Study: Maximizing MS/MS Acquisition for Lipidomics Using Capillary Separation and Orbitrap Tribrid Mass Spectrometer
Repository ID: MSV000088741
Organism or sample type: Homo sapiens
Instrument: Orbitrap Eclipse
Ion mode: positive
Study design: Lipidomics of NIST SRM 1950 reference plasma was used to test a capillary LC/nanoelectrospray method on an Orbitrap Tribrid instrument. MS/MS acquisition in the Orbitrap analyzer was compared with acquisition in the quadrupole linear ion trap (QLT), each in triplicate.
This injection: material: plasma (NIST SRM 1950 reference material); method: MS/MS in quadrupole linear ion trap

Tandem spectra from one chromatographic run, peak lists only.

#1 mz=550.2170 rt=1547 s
- 221.0051 / 53
- 222.0700 / 34
- 223.1650 / 67
- 224.9680 / 39
- 225.9910 / 42
- 228.9691 / 28
- 238.9750 / 63
- 239.7851 / 31
- 240.1900 / 61
- 241.1310 / 80
- 242.1861 / 37
- 300.0010 / 41
- 301.0830 / 32
- 356.1700 / 33
- 356.7360 / 35
- 385.0070 / 95
- 426.6960 / 100
- 468.7791 / 83

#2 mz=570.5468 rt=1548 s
- 67.0710 / 27
- 68.9481 / 44
- 71.0551 / 69
- 81.1160 / 59
- 83.0891 / 45
- 93.1170 / 20
- 95.0331 / 100
- 97.1171 / 48
- 109.0930 / 59
- 121.0761 / 40
- 123.1330 / 38
- 135.1530 / 45
- 149.0600 / 22
- 184.1281 / 89
- 225.2641 / 67
- 253.2171 / 23
- 271.2640 / 92
- 513.4240 / 23

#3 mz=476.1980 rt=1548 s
- 88.0610 / 60
- 142.1080 / 100
- 149.0670 / 83
- 168.1640 / 49
- 221.1781 / 55
- 221.9001 / 58
- 223.0100 / 74
- 225.0221 / 56
- 227.0050 / 67
- 239.1621 / 49
- 240.0590 / 52
- 241.0171 / 53
- 297.1041 / 63
- 298.0780 / 68
- 299.9010 / 53
- 301.9610 / 86
- 372.2180 / 76
- 423.0851 / 61

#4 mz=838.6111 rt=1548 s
- 86.1180 / 8
- 125.0640 / 3
- 184.0291 / 100
- 185.0311 / 38
- 186.0430 / 29
- 187.0370 / 6

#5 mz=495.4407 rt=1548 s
- 57.0381 / 53
- 67.0430 / 21
- 69.1020 / 21
- 71.0291 / 73
- 81.0360 / 44
- 83.0211 / 44
- 85.0360 / 58
- 95.0960 / 100
- 96.9990 / 14
- 109.0400 / 83
- 111.1080 / 25
- 123.0970 / 25
- 183.1380 / 45
- 184.0871 / 17
- 193.0201 / 14
- 211.1940 / 38
- 239.0070 / 14
- 439.2260 / 13

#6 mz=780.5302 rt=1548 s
- 86.1100 / 13
- 146.9561 / 23
- 183.9870 / 100
- 184.9960 / 15
- 576.5930 / 12
- 597.5541 / 7
- 598.5790 / 41
- 721.5570 / 2
- 722.5601 / 20

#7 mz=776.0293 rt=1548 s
- 86.0881 / 10
- 125.0050 / 3
- 146.9010 / 5
- 184.0830 / 100
- 185.1391 / 28
- 186.1051 / 9
- 385.2631 / 2
- 386.3040 / 4
- 592.5550 / 5
- 716.6160 / 3

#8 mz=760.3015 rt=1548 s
- 184.1400 / 100
- 185.0600 / 28
- 186.0551 / 11
- 300.3040 / 2

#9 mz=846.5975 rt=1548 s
- 87.1070 / 2
- 124.9471 / 3
- 184.1490 / 100
- 185.1110 / 16
- 196.0370 / 8
- 197.2160 / 2
- 328.0440 / 2
- 533.0490 / 3
- 570.6411 / 3
- 664.5400 / 5

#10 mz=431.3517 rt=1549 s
- 57.0170 / 16
- 71.0391 / 23
- 73.0240 / 31
- 91.0951 / 29
- 148.8461 / 17
- 151.0460 / 21
- 162.9431 / 12
- 165.1450 / 34
- 166.0160 / 18
- 167.0280 / 70
- 188.9621 / 11
- 203.1390 / 18
- 207.1200 / 19
- 221.0850 / 13
- 343.1521 / 17
- 358.9980 / 24
- 360.9750 / 100
- 413.3300 / 13

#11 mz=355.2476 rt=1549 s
- 66.9810 / 3
- 71.0791 / 3
- 73.0220 / 60
- 74.9030 / 4
- 83.0741 / 2
- 85.0731 / 4
- 87.1081 / 3
- 90.9670 / 51
- 94.9420 / 3
- 101.0930 / 2
- 110.8911 / 3
- 151.1660 / 2
- 231.2071 / 3
- 249.2060 / 15
- 267.1801 / 9
- 268.9141 / 14
- 277.1251 / 3
- 285.0041 / 100

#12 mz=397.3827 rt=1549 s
- 57.0181 / 70
- 69.0850 / 39
- 71.0220 / 59
- 81.0470 / 69
- 85.0741 / 70
- 95.0490 / 100
- 97.0731 / 40
- 109.1290 / 85
- 121.0790 / 46
- 123.0120 / 39
- 135.0760 / 65
- 147.0970 / 99
- 149.1440 / 39
- 160.9550 / 63
- 175.0970 / 42
- 243.2070 / 51
- 257.1971 / 40
- 355.6770 / 38

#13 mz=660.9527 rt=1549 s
- 111.1430 / 12
- 314.2460 / 100
- 353.6950 / 24
- 382.0470 / 17
- 409.7160 / 40
- 410.0170 / 13
- 424.6550 / 20
- 451.7881 / 66
- 455.0780 / 10
- 466.7151 / 31
- 480.9571 / 23
- 493.7620 / 23
- 508.8710 / 18
- 512.2280 / 13
- 535.7590 / 23
- 536.1050 / 42
- 617.7940 / 63
- 618.3550 / 19

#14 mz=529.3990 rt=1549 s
- 86.0821 / 5
- 102.0540 / 4
- 104.1141 / 69
- 184.0300 / 100
- 258.1430 / 3
- 417.2760 / 4
- 473.4280 / 24
- 511.4070 / 19

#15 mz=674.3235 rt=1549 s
- 184.0370 / 37
- 314.3480 / 49
- 315.3101 / 100
- 466.7380 / 2
- 534.6430 / 2

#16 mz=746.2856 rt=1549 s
- 86.0561 / 4
- 147.0010 / 3
- 184.0981 / 100
- 185.0760 / 15
- 186.0211 / 2
- 286.3321 / 22
- 287.2880 / 42
- 623.6080 / 4

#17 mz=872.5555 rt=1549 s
- 86.1180 / 45
- 146.8670 / 3
- 162.9100 / 50
- 184.0611 / 30
- 185.0111 / 5
- 264.2680 / 18
- 284.1840 / 3
- 301.1020 / 3
- 323.2690 / 2
- 511.3061 / 3
- 539.3320 / 3
- 548.3470 / 3
- 589.6620 / 3
- 651.4850 / 7
- 689.5890 / 31
- 813.5120 / 100
- 814.0930 / 7
- 814.5180 / 2

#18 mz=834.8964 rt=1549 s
- 86.9730 / 100
- 99.9190 / 14
- 125.1120 / 11
- 126.1080 / 60
- 182.8350 / 15
- 185.8470 / 2
- 341.4020 / 3
- 506.4390 / 16
- 524.4130 / 24
- 550.4260 / 13
- 568.4481 / 3
- 651.5940 / 12

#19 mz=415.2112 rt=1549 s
- 56.9251 / 2
- 69.0290 / 3
- 71.0021 / 2
- 73.0040 / 3
- 91.0660 / 3
- 99.0031 / 2
- 110.9781 / 2
- 119.1111 / 100
- 120.0920 / 55
- 128.9980 / 3
- 150.9311 / 6
- 151.9800 / 2
- 169.0421 / 2
- 216.1150 / 4
- 255.0631 / 3
- 344.9901 / 5
- 345.9760 / 12

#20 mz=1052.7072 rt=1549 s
- 101.0371 / 3
- 183.9141 / 8
- 236.1920 / 45
- 259.2931 / 4
- 264.3071 / 100
- 282.0731 / 7
- 302.2281 / 3
- 344.3011 / 5
- 419.4630 / 3
- 437.7020 / 3
- 518.3950 / 8
- 530.5710 / 10
- 532.7010 / 7
- 548.5980 / 46
- 751.6940 / 7
- 775.4750 / 5
- 855.2640 / 4
- 1008.5521 / 3

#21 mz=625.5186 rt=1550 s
- 67.0850 / 46
- 71.0711 / 50
- 79.0471 / 36
- 81.0920 / 75
- 83.0551 / 43
- 85.0820 / 30
- 91.1131 / 55
- 93.0770 / 39
- 95.0640 / 100
- 109.1420 / 48
- 119.0650 / 52
- 121.1340 / 28
- 131.1340 / 29
- 203.1561 / 33
- 221.1021 / 28
- 239.1640 / 60
- 313.2200 / 29
- 569.4570 / 47

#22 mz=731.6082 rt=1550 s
- 86.0291 / 4
- 120.9410 / 6
- 163.9731 / 16
- 184.0921 / 100
- 185.0721 / 18
- 570.6091 / 18
- 592.6160 / 24
- 690.5560 / 9

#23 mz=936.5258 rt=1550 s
- 86.0700 / 49
- 163.0110 / 15
- 183.9770 / 57
- 223.9121 / 16
- 241.8680 / 55
- 254.9731 / 14
- 259.8521 / 16
- 282.1230 / 15
- 285.9110 / 43
- 308.2080 / 11
- 341.2321 / 12
- 447.1570 / 18
- 506.2760 / 57
- 506.5831 / 60
- 550.0580 / 13
- 550.4111 / 100
- 561.4640 / 10
- 651.7291 / 12

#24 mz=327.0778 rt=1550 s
- 56.9480 / 14
- 73.0330 / 10
- 85.9190 / 5
- 91.0130 / 12
- 94.9041 / 4
- 95.9520 / 4
- 98.8791 / 20
- 149.1420 / 4
- 153.0050 / 12
- 153.9021 / 4
- 221.0531 / 84
- 225.0120 / 37
- 227.1470 / 5
- 233.2160 / 5
- 233.8170 / 6
- 239.0820 / 100
- 252.1000 / 5
- 310.1860 / 5

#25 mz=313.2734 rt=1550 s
- 55.0171 / 85
- 56.9290 / 6
- 69.0340 / 3
- 79.0560 / 5
- 81.0640 / 51
- 91.0361 / 98
- 91.9731 / 58
- 97.0971 / 3
- 99.0991 / 11
- 110.9951 / 3
- 125.1420 / 2
- 149.0880 / 43
- 150.0340 / 30
- 152.9341 / 6
- 225.1510 / 100

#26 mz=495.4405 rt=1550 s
- 60.0480 / 2
- 86.0441 / 6
- 104.1201 / 69
- 184.0500 / 100
- 258.1031 / 2
- 313.3080 / 3
- 478.2920 / 15

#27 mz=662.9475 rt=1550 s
- 184.1970 / 15
- 314.2710 / 12
- 360.3701 / 12
- 415.3911 / 19
- 415.7550 / 17
- 417.0500 / 15
- 445.0600 / 16
- 457.7830 / 36
- 472.6841 / 56
- 499.0040 / 15
- 499.7760 / 40
- 513.5850 / 23
- 514.8320 / 53
- 528.9031 / 16
- 541.9731 / 100
- 581.7151 / 16
- 623.8701 / 50
- 624.3050 / 31

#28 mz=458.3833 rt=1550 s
- 56.8890 / 10
- 71.0220 / 7
- 88.0340 / 11
- 88.9970 / 16
- 126.8280 / 6
- 127.1570 / 100
- 132.9491 / 14
- 153.0781 / 15
- 159.1101 / 5
- 181.0530 / 29
- 185.0750 / 7
- 199.0740 / 21
- 203.1700 / 34
- 209.1060 / 6
- 283.2340 / 10
- 308.3370 / 67
- 315.0070 / 7
- 441.2421 / 8

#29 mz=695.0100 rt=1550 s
- 384.6690 / 11
- 400.8390 / 20
- 427.7710 / 17
- 443.7860 / 16
- 469.4731 / 15
- 470.6880 / 16
- 484.9190 / 10
- 485.8690 / 39
- 511.8531 / 51
- 512.8331 / 15
- 526.8961 / 23
- 527.2370 / 15
- 553.6041 / 18
- 554.0060 / 100
- 554.7420 / 12
- 555.8040 / 9
- 585.8901 / 28
- 636.0080 / 15

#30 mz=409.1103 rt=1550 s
- 57.0270 / 6
- 80.9831 / 7
- 95.0430 / 8
- 97.0681 / 6
- 101.0220 / 3
- 109.0100 / 3
- 123.0970 / 3
- 133.0060 / 4
- 228.1630 / 4
- 229.0551 / 100
- 230.8741 / 4
- 246.9410 / 6
- 271.0301 / 67
- 321.2101 / 4
- 332.9420 / 4
- 349.0460 / 4
- 391.2740 / 6
- 391.8030 / 4
